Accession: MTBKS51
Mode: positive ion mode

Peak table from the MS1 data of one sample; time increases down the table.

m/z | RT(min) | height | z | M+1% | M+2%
141.983 | 14.35 | 7.3e1 | - | - | -
335.269 | 14.35 | 4.1e1 | - | - | -
436.378 | 14.36 | 5.4e1 | - | - | -
394.338 | 14.36 | 4.1e1 | - | - | -
532.457 | 14.36 | 3.2e1 | - | - | -
498.391 | 14.37 | 6.1e1 | - | - | -
506.455 | 14.37 | 3.9e1 | - | - | -
552.526 | 14.37 | 3.7e1 | - | - | -
480.437 | 14.38 | 5.5e1 | - | - | -
615.474 | 14.38 | 5.2e1 | - | - | -
494.461 | 14.38 | 4.0e1 | - | - | -
527.429 | 14.38 | 5.0e1 | - | - | -
562.512 | 14.38 | 4.1e1 | - | - | -
606.577 | 14.38 | 3.7e1 | - | - | -
534.485 | 14.38 | 3.3e1 | - | - | -
182.963 | 14.39 | 1.1e2 | - | - | -
572.429 | 14.39 | 5.8e1 | - | - | -
542.424 | 14.39 | 4.3e1 | - | - | -
488.404 | 14.39 | 4.2e1 | - | - | -
149.022 | 14.39 | 3.8e1 | - | - | -
154.968 | 14.39 | 3.3e1 | - | - | -
562.522 | 14.40 | 3.4e1 | - | - | -
592.551 | 14.40 | 3.3e1 | - | - | -
356.381 | 14.40 | 3.2e1 | - | - | -
448.387 | 14.41 | 4.4e1 | - | - | -
716.536 | 14.41 | 3.9e1 | - | - | -
477.411 | 14.41 | 3.5e1 | - | - | -
572.443 | 14.42 | 5.9e1 | - | - | -
424.369 | 14.43 | 6.7e1 | - | - | -
468.439 | 14.43 | 5.2e1 | - | - | -
615.480 | 14.43 | 4.7e1 | - | - | -
554.541 | 14.43 | 3.6e1 | - | - | -
518.455 | 14.43 | 3.6e1 | - | - | -
482.395 | 14.43 | 1.0e2 | - | - | -
422.357 | 14.43 | 4.0e1 | - | - | -
144.984 | 14.43 | 3.8e1 | - | - | -
548.495 | 14.43 | 3.8e1 | - | - | -
243.884 | 14.44 | 5.8e1 | - | - | -
448.377 | 14.44 | 4.6e1 | - | - | -
440.415 | 14.45 | 6.7e1 | - | - | -
790.559 | 14.45 | 5.0e1 | - | - | -
467.433 | 14.45 | 4.4e1 | - | - | -
165.988 | 14.45 | 3.4e1 | - | - | -
505.443 | 14.45 | 3.2e1 | - | - | -
499.390 | 14.46 | 3.4e1 | - | - | -
494.452 | 14.47 | 5.6e1 | - | - | -
453.404 | 14.47 | 5.4e1 | - | - | -
396.326 | 14.47 | 4.5e1 | - | - | -
520.470 | 14.47 | 4.5e1 | - | - | -
546.480 | 14.47 | 3.5e1 | - | - | -
522.481 | 14.48 | 4.8e1 | - | - | -
448.385 | 14.49 | 4.5e1 | - | - | -
560.495 | 14.49 | 3.7e1 | - | - | -
445.316 | 14.49 | 3.3e1 | - | - | -
526.418 | 14.49 | 1.1e2 | 1 | 38 | -
576.520 | 14.49 | 5.3e1 | - | - | -
746.538 | 14.49 | 5.2e1 | - | - | -
512.400 | 14.50 | 5.3e1 | - | - | -
479.427 | 14.50 | 4.6e1 | - | - | -
550.516 | 14.50 | 4.5e1 | - | - | -
548.506 | 14.50 | 4.2e1 | - | - | -
335.271 | 14.50 | 3.9e1 | - | - | -
530.445 | 14.50 | 3.6e1 | - | - | -
440.411 | 14.51 | 8.2e1 | - | - | -
140.997 | 14.51 | 8.0e1 | - | - | -
524.503 | 14.51 | 5.0e1 | - | - | -
394.343 | 14.51 | 3.8e1 | - | - | -
377.316 | 14.52 | 3.7e1 | - | - | -
367.184 | 14.52 | 3.6e1 | - | - | -
424.362 | 14.53 | 6.6e1 | - | - | -
488.412 | 14.53 | 4.6e1 | - | - | -
604.551 | 14.53 | 3.8e1 | - | - | -
464.417 | 14.54 | 9.5e1 | - | - | -
450.394 | 14.54 | 6.8e1 | - | - | -
396.333 | 14.54 | 4.7e1 | - | - | -
140.995 | 14.54 | 7.2e1 | - | - | -
451.393 | 14.54 | 4.8e1 | - | - | -
606.568 | 14.54 | 4.2e1 | - | - | -
428.413 | 14.54 | 3.4e1 | - | - | -
632.593 | 14.54 | 3.2e1 | - | - | -
542.426 | 14.55 | 6.0e1 | - | - | -
658.482 | 14.56 | 7.7e1 | - | - | -
436.378 | 14.56 | 5.4e1 | - | - | -
703.524 | 14.56 | 3.4e1 | - | - | -
443.329 | 14.56 | 3.4e1 | - | - | -
186.981 | 14.57 | 7.1e1 | - | - | -
524.494 | 14.57 | 6.0e1 | - | - | -
442.434 | 14.57 | 4.1e1 | - | - | -
507.457 | 14.57 | 3.9e1 | - | - | -
760.546 | 14.57 | 3.4e1 | - | - | -
477.408 | 14.57 | 3.2e1 | - | - | -
141.984 | 14.58 | 7.2e1 | - | - | -
488.403 | 14.58 | 5.2e1 | - | - | -
616.447 | 14.58 | 3.5e1 | - | - | -
465.408 | 14.60 | 5.8e1 | - | - | -
556.429 | 14.60 | 4.9e1 | - | - | -
563.520 | 14.60 | 3.5e1 | - | - | -
509.474 | 14.60 | 3.2e1 | - | - | -
426.394 | 14.60 | 5.2e1 | - | - | -
396.327 | 14.60 | 4.6e1 | - | - | -
423.340 | 14.60 | 4.1e1 | - | - | -
560.495 | 14.61 | 4.0e1 | - | - | -
521.471 | 14.61 | 3.7e1 | - | - | -
158.965 | 14.61 | 3.3e1 | - | - | -
637.287 | 14.62 | 1.4e2 | 1 | 43 | 16
223.987 | 14.62 | 9.5e1 | - | - | -
440.343 | 14.62 | 6.6e1 | - | - | -
502.419 | 14.62 | 5.6e1 | - | - | -
408.349 | 14.62 | 5.2e1 | - | - | -
534.494 | 14.62 | 5.1e1 | - | - | -
428.406 | 14.62 | 4.5e1 | - | - | -
565.534 | 14.62 | 3.6e1 | - | - | -
579.551 | 14.62 | 3.4e1 | - | - | -
424.368 | 14.63 | 8.5e1 | - | - | -
584.466 | 14.63 | 5.4e1 | - | - | -
502.426 | 14.64 | 6.4e1 | - | - | -
520.465 | 14.64 | 6.0e1 | - | - | -
588.516 | 14.64 | 4.7e1 | - | - | -
594.570 | 14.64 | 4.3e1 | - | - | -
582.571 | 14.64 | 3.8e1 | - | - | -
401.279 | 14.64 | 3.7e1 | - | - | -
658.491 | 14.65 | 7.4e1 | - | - | -
562.515 | 14.65 | 5.3e1 | - | - | -
527.418 | 14.65 | 4.1e1 | - | - | -
245.881 | 14.65 | 3.7e1 | - | - | -
454.421 | 14.65 | 1.1e2 | - | - | -
548.501 | 14.65 | 5.2e1 | - | - | -
396.336 | 14.65 | 5.1e1 | 1 | 42 | -
182.961 | 14.66 | 9.8e1 | - | - | -
490.423 | 14.66 | 9.2e1 | - | - | -
454.358 | 14.66 | 6.8e1 | - | - | -
556.437 | 14.66 | 6.5e1 | - | - | -
453.410 | 14.66 | 5.8e1 | - | - | -
512.406 | 14.66 | 5.6e1 | - | - | -
574.503 | 14.66 | 5.6e1 | - | - | -
474.385 | 14.66 | 4.2e1 | - | - | -
567.549 | 14.66 | 3.3e1 | - | - | -
476.410 | 14.67 | 8.6e1 | - | - | -
546.485 | 14.67 | 5.4e1 | - | - | -
442.433 | 14.67 | 5.0e1 | 1 | 42 | -
529.414 | 14.67 | 4.8e1 | - | - | -
560.503 | 14.67 | 4.1e1 | - | - | -
558.499 | 14.67 | 4.0e1 | - | - | -
616.446 | 14.67 | 3.3e1 | - | - | -
570.444 | 14.68 | 1.1e2 | 1 | 47 | -
256.261 | 14.68 | 7.9e1 | - | - | -
488.411 | 14.68 | 5.4e1 | - | - | -
145.955 | 14.68 | 3.8e1 | - | - | -
245.878 | 14.68 | 3.7e1 | - | - | -
599.497 | 14.68 | 3.2e1 | - | - | -
498.385 | 14.69 | 5.8e1 | - | - | -
505.443 | 14.69 | 5.0e1 | - | - | -
760.554 | 14.69 | 3.3e1 | - | - | -
528.410 | 14.70 | 1.1e2 | - | - | -
607.582 | 14.70 | 3.3e1 | - | - | -
603.537 | 14.70 | 3.2e1 | - | - | -
470.453 | 14.71 | 5.2e1 | - | - | -
634.606 | 14.71 | 4.1e1 | - | - | -
498.495 | 14.71 | 3.8e1 | - | - | -
538.518 | 14.71 | 6.1e1 | - | - | -
572.432 | 14.71 | 6.0e1 | - | - | -
482.459 | 14.72 | 8.6e1 | - | - | -
426.399 | 14.72 | 5.6e1 | - | - | -
594.574 | 14.72 | 5.2e1 | - | - | -
551.515 | 14.72 | 4.8e1 | - | - | -
537.505 | 14.72 | 4.3e1 | - | - | -
620.588 | 14.72 | 3.9e1 | - | - | -
421.343 | 14.72 | 3.6e1 | - | - | -
566.542 | 14.73 | 6.8e1 | - | - | -
442.425 | 14.73 | 5.8e1 | - | - | -
590.540 | 14.73 | 5.3e1 | 1 | 47 | -
514.426 | 14.73 | 4.2e1 | - | - | -
535.491 | 14.73 | 4.0e1 | - | - | -
596.587 | 14.73 | 4.0e1 | - | - | -
463.394 | 14.73 | 3.9e1 | - | - | -
579.539 | 14.73 | 3.8e1 | - | - | -
484.482 | 14.73 | 3.6e1 | - | - | -
790.566 | 14.73 | 3.5e1 | - | - | -
441.425 | 14.73 | 3.4e1 | - | - | -
517.440 | 14.73 | 3.4e1 | - | - | -
629.507 | 14.73 | 3.2e1 | - | - | -
454.422 | 14.74 | 1.2e2 | - | - | -
494.461 | 14.74 | 1.1e2 | - | - | -
438.386 | 14.74 | 1.1e2 | - | - | -
564.528 | 14.74 | 6.8e1 | - | - | -
284.906 | 14.74 | 6.5e1 | - | - | -
491.425 | 14.74 | 5.0e1 | - | - | -
112.516 | 14.75 | 6.2e1 | - | - | -
556.434 | 14.75 | 5.5e1 | - | - | -
618.570 | 14.75 | 5.4e1 | - | - | -
451.391 | 14.75 | 4.1e1 | - | - | -
411.359 | 14.75 | 3.8e1 | - | - | -
582.581 | 14.75 | 3.5e1 | - | - | -
456.445 | 14.76 | 6.1e1 | - | - | -
454.356 | 14.76 | 5.5e1 | - | - | -
620.578 | 14.76 | 4.2e1 | - | - | -
500.411 | 14.76 | 3.9e1 | - | - | -
624.605 | 14.76 | 3.3e1 | - | - | -
482.434 | 14.76 | 1.4e2 | - | - | -
496.468 | 14.76 | 7.1e1 | - | - | -
396.328 | 14.76 | 5.1e1 | - | - | -
746.538 | 14.76 | 4.9e1 | - | - | -
443.328 | 14.76 | 3.9e1 | - | - | -
424.361 | 14.77 | 7.4e1 | - | - | -
456.438 | 14.77 | 6.1e1 | - | - | -
494.453 | 14.78 | 1.3e2 | - | - | -
592.561 | 14.78 | 8.1e1 | - | - | -
335.269 | 14.78 | 5.6e1 | - | - | -
488.404 | 14.78 | 5.2e1 | - | - | -
380.320 | 14.78 | 4.0e1 | - | - | -
503.427 | 14.78 | 4.0e1 | - | - | -
703.532 | 14.78 | 3.5e1 | - | - | -
434.355 | 14.78 | 3.5e1 | - | - | -
660.610 | 14.78 | 3.2e1 | - | - | -
455.425 | 14.79 | 4.4e1 | - | - | -
144.981 | 14.79 | 4.0e1 | - | - | -
551.506 | 14.79 | 3.6e1 | - | - | -
540.543 | 14.79 | 3.5e1 | - | - | -
614.479 | 14.80 | 1.0e2 | 1 | 44 | -
440.409 | 14.80 | 8.0e1 | - | - | -
548.493 | 14.80 | 6.9e1 | - | - | -
576.524 | 14.80 | 6.2e1 | - | - | -
544.470 | 14.80 | 5.1e1 | - | - | -
595.579 | 14.80 | 3.6e1 | - | - | -
410.346 | 14.81 | 8.4e1 | - | - | -
470.455 | 14.81 | 6.8e1 | 1 | 38 | -
474.400 | 14.81 | 5.6e1 | - | - | -
579.547 | 14.81 | 4.2e1 | - | - | -
439.394 | 14.81 | 4.1e1 | - | - | -
543.434 | 14.81 | 4.1e1 | - | - | -
556.441 | 14.82 | 7.1e1 | - | - | -
702.512 | 14.82 | 6.8e1 | - | - | -
507.464 | 14.82 | 6.2e1 | - | - | -
540.429 | 14.82 | 6.2e1 | - | - | -
571.449 | 14.82 | 5.7e1 | - | - | -
527.422 | 14.82 | 5.1e1 | - | - | -
594.582 | 14.82 | 5.0e1 | - | - | -
487.352 | 14.82 | 4.5e1 | - | - | -
335.278 | 14.82 | 4.4e1 | - | - | -
539.510 | 14.82 | 3.7e1 | - | - | -
490.423 | 14.82 | 9.8e1 | - | - | -
467.426 | 14.82 | 7.3e1 | - | - | -
588.523 | 14.82 | 5.3e1 | - | - | -
608.587 | 14.82 | 5.2e1 | - | - | -
241.885 | 14.82 | 3.3e1 | - | - | -
512.396 | 14.83 | 7.3e1 | - | - | -
565.541 | 14.83 | 3.7e1 | - | - | -
465.396 | 14.84 | 5.9e1 | - | - | -
453.401 | 14.84 | 5.5e1 | - | - | -
523.480 | 14.84 | 4.9e1 | - | - | -
664.630 | 14.84 | 3.7e1 | - | - | -
606.579 | 14.85 | 6.4e1 | - | - | -
584.463 | 14.85 | 6.0e1 | - | - | -
604.562 | 14.85 | 5.6e1 | - | - | -
535.482 | 14.85 | 4.8e1 | - | - | -
554.444 | 14.85 | 3.9e1 | - | - | -
541.437 | 14.85 | 3.6e1 | - | - | -
449.374 | 14.85 | 3.2e1 | - | - | -
223.985 | 14.86 | 9.4e1 | - | - | -
564.525 | 14.86 | 8.9e1 | - | - | -
424.367 | 14.86 | 8.1e1 | - | - | -
618.567 | 14.86 | 6.2e1 | - | - | -
659.489 | 14.86 | 4.0e1 | - | - | -
568.573 | 14.86 | 3.9e1 | - | - | -
174.961 | 14.86 | 3.5e1 | - | - | -
648.622 | 14.86 | 3.3e1 | - | - | -
165.986 | 14.87 | 3.2e1 | - | - | -
534.487 | 14.87 | 7.7e1 | - | - | -
594.572 | 14.87 | 7.4e1 | - | - | -
514.433 | 14.87 | 5.2e1 | - | - | -
513.412 | 14.87 | 3.6e1 | - | - | -
412.381 | 14.88 | 3.6e1 | - | - | -
496.470 | 14.89 | 1.1e2 | - | - | -
542.441 | 14.89 | 7.9e1 | - | - | -
366.312 | 14.89 | 6.1e1 | - | - | -
607.571 | 14.89 | 3.8e1 | - | - | -
559.489 | 14.89 | 3.3e1 | - | - | -
454.427 | 14.90 | 1.2e2 | - | - | -
482.386 | 14.90 | 7.2e1 | - | - | -
533.469 | 14.90 | 5.4e1 | - | - | -
491.426 | 14.90 | 4.7e1 | - | - | -
489.412 | 14.90 | 3.3e1 | - | - | -
564.533 | 14.91 | 8.4e1 | - | - | -
498.391 | 14.91 | 6.8e1 | - | - | -
593.566 | 14.91 | 4.3e1 | - | - | -
577.533 | 14.91 | 4.1e1 | - | - | -
443.328 | 14.91 | 3.7e1 | - | - | -
241.882 | 14.91 | 3.2e1 | - | - | -
566.537 | 14.92 | 8.2e1 | - | - | -
503.415 | 14.92 | 4.3e1 | - | - | -
470.461 | 14.93 | 8.5e1 | - | - | -
600.496 | 14.93 | 7.4e1 | - | - | -
424.361 | 14.93 | 7.3e1 | - | - | -
558.479 | 14.93 | 5.0e1 | - | - | -
517.444 | 14.93 | 4.9e1 | - | - | -
410.350 | 14.93 | 1.1e2 | - | - | -
556.444 | 14.93 | 8.5e1 | - | - | -
469.444 | 14.93 | 6.8e1 | - | - | -
746.533 | 14.93 | 5.9e1 | 1 | 48 | -
593.553 | 14.93 | 4.8e1 | - | - | -
565.529 | 14.93 | 4.7e1 | - | - | -
642.475 | 14.93 | 3.6e1 | - | - | -
658.485 | 14.94 | 8.6e1 | - | - | -
574.511 | 14.94 | 7.0e1 | - | - | -
498.490 | 14.94 | 6.3e1 | - | - | -
455.426 | 14.94 | 5.1e1 | - | - | -
500.414 | 14.94 | 5.1e1 | - | - | -
551.514 | 14.94 | 5.0e1 | - | - | -
428.410 | 14.94 | 4.1e1 | - | - | -
585.482 | 14.94 | 4.1e1 | - | - | -
223.989 | 14.95 | 1.1e2 | - | - | -
442.431 | 14.95 | 6.1e1 | - | - | -
563.521 | 14.95 | 5.8e1 | - | - | -
526.524 | 14.95 | 5.1e1 | - | - | -
286.906 | 14.95 | 4.1e1 | - | - | -
543.433 | 14.95 | 3.9e1 | - | - | -
158.965 | 14.95 | 3.4e1 | - | - | -
524.498 | 14.96 | 9.8e1 | - | - | -
470.453 | 14.96 | 9.2e1 | - | - | -
396.333 | 14.96 | 6.4e1 | - | - | -
505.448 | 14.96 | 6.3e1 | - | - | -
426.398 | 14.96 | 5.7e1 | - | - | -
527.416 | 14.96 | 4.8e1 | - | - | -
401.275 | 14.96 | 4.7e1 | - | - | -
437.368 | 14.96 | 4.2e1 | - | - | -
539.514 | 14.96 | 4.1e1 | - | - | -
614.474 | 14.97 | 1.1e2 | - | - | -
540.535 | 14.97 | 7.4e1 | - | - | -
465.400 | 14.97 | 7.1e1 | - | - | -
630.579 | 14.97 | 6.8e1 | - | - | -
582.571 | 14.97 | 5.3e1 | - | - | -
394.339 | 14.97 | 4.1e1 | - | - | -
559.478 | 14.97 | 3.9e1 | - | - | -
149.023 | 14.97 | 3.9e1 | - | - | -
589.522 | 14.97 | 3.6e1 | - | - | -
635.602 | 14.97 | 3.4e1 | - | - | -
554.440 | 14.98 | 4.7e1 | - | - | -
575.515 | 14.98 | 4.7e1 | - | - | -
648.615 | 14.98 | 4.3e1 | - | - | -
486.387 | 14.98 | 4.0e1 | - | - | -
484.375 | 14.98 | 1.3e2 | - | - | -
518.457 | 14.98 | 1.3e2 | - | - | -
526.412 | 14.98 | 1.0e2 | - | - | -
424.367 | 14.98 | 8.1e1 | - | - | -
606.568 | 14.98 | 7.4e1 | - | - | -
632.589 | 14.98 | 6.9e1 | - | - | -
448.373 | 14.98 | 5.4e1 | - | - | -
610.621 | 14.98 | 4.7e1 | - | - | -
629.535 | 14.98 | 4.2e1 | - | - | -
514.428 | 14.99 | 7.2e1 | - | - | -
445.318 | 14.99 | 5.6e1 | - | - | -
461.375 | 14.99 | 3.7e1 | - | - | -
640.563 | 14.99 | 3.4e1 | - | - | -
510.489 | 15.00 | 1.1e2 | - | - | -
464.415 | 15.00 | 1.0e2 | - | - | -
516.441 | 15.00 | 9.5e1 | - | - | -
584.471 | 15.00 | 7.7e1 | - | - | -
439.389 | 15.00 | 5.5e1 | - | - | -
615.485 | 15.00 | 5.3e1 | - | - | -
428.414 | 15.00 | 4.4e1 | - | - | -
459.333 | 15.00 | 4.0e1 | - | - | -
241.881 | 15.00 | 3.6e1 | - | - | -
663.447 | 15.00 | 3.3e1 | - | - | -
141.982 | 15.01 | 1.2e2 | - | - | -
438.386 | 15.01 | 1.1e2 | - | - | -
481.443 | 15.01 | 8.7e1 | - | - | -
498.393 | 15.01 | 8.0e1 | - | - | -
620.593 | 15.01 | 7.9e1 | - | - | -
453.407 | 15.01 | 7.2e1 | - | - | -
465.407 | 15.01 | 6.8e1 | - | - | -
746.525 | 15.01 | 5.9e1 | - | - | -
517.435 | 15.01 | 4.9e1 | - | - | -
660.616 | 15.01 | 4.6e1 | - | - | -
434.362 | 15.01 | 4.4e1 | - | - | -
313.901 | 15.01 | 4.1e1 | - | - | -
393.316 | 15.01 | 3.3e1 | - | - | -
528.406 | 15.02 | 1.2e2 | - | - | -
526.422 | 15.02 | 1.2e2 | - | - | -
243.882 | 15.02 | 1.1e2 | - | - | -
606.581 | 15.02 | 8.3e1 | - | - | -
477.409 | 15.02 | 5.9e1 | - | - | -
380.317 | 15.02 | 5.5e1 | - | - | -
567.553 | 15.02 | 4.2e1 | - | - | -
412.382 | 15.02 | 4.1e1 | - | - | -
357.252 | 15.02 | 4.0e1 | - | - | -
635.608 | 15.02 | 3.4e1 | - | - | -
338.338 | 15.02 | 3.3e1 | - | - | -
521.470 | 15.03 | 1.0e2 | - | - | -
581.555 | 15.03 | 4.7e1 | - | - | -
425.366 | 15.03 | 4.5e1 | - | - | -
541.538 | 15.03 | 3.3e1 | - | - | -
464.412 | 15.04 | 1.2e2 | - | - | -
598.480 | 15.04 | 7.4e1 | - | - | -
498.384 | 15.04 | 6.9e1 | - | - | -
491.432 | 15.04 | 5.6e1 | - | - | -
379.297 | 15.04 | 4.8e1 | - | - | -
513.402 | 15.04 | 4.7e1 | - | - | -
621.604 | 15.04 | 4.7e1 | - | - | -
473.351 | 15.04 | 4.4e1 | - | - | -
670.595 | 15.04 | 4.0e1 | - | - | -
